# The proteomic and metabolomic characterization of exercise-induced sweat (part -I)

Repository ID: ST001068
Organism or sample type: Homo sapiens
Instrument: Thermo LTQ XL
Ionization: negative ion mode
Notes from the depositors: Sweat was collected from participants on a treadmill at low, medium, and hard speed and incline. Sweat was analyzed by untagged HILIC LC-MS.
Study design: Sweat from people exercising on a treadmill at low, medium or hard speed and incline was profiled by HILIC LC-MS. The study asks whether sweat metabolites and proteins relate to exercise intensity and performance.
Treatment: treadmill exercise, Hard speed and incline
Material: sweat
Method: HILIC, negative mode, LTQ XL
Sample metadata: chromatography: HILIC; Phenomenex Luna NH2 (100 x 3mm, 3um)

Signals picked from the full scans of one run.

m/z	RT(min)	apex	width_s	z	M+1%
409.986	1.53	5.8e4	5	-	-
128.978	1.53	4.5e4	7	-	-
132.031	1.53	7.6e4	8	-	-
407.989	1.53	5.0e4	5	-	-
248.980	1.53	4.4e4	11	-	-
106.923	1.53	5.8e4	8	-	-
464.989	1.53	4.0e4	3	-	-
116.004	1.54	2.7e4	1	-	-
462.990	1.55	5.2e4	2	-	-
248.080	1.55	1.1e5	1	-	-
166.009	1.56	3.8e4	3	-	-
133.015	1.57	1.2e6	3	1	4
115.004	1.57	6.0e4	2	-	-
231.033	1.57	4.5e4	1	-	-
186.046	1.57	3.8e4	5	-	-
128.036	1.58	5.3e5	9	-	-
160.062	1.58	7.6e4	2	-	-
173.027	1.58	4.7e4	2	-	-
186.813	1.58	3.5e4	3	-	-
137.036	1.60	1.8e5	13	-	-
247.041	1.60	6.3e4	7	-	-
129.039	1.60	3.1e4	3	-	-
186.806	1.62	3.5e4	1	-	-
187.043	1.62	1.6e5	7	-	-
135.030	1.64	4.2e5	19	-	-
102.957	1.64	4.0e4	5	-	-
100.961	1.65	4.5e4	9	-	-
263.081	1.68	1.5e5	4	-	-
227.104	1.68	2.8e5	4	1	13
265.078	1.69	6.0e4	4	-	-
186.804	1.70	2.7e4	3	-	-
125.002	1.73	2.5e4	2	-	-
186.821	1.74	3.8e4	3	-	-
129.056	1.75	3.1e4	3	-	-
175.025	1.76	6.4e5	4	1	8
157.015	1.77	6.5e4	4	-	-
257.071	1.79	3.3e4	7	-	-
128.960	1.79	2.8e4	6	-	-
186.789	1.81	3.1e4	2	-	-
257.070	1.86	3.8e4	8	-	-
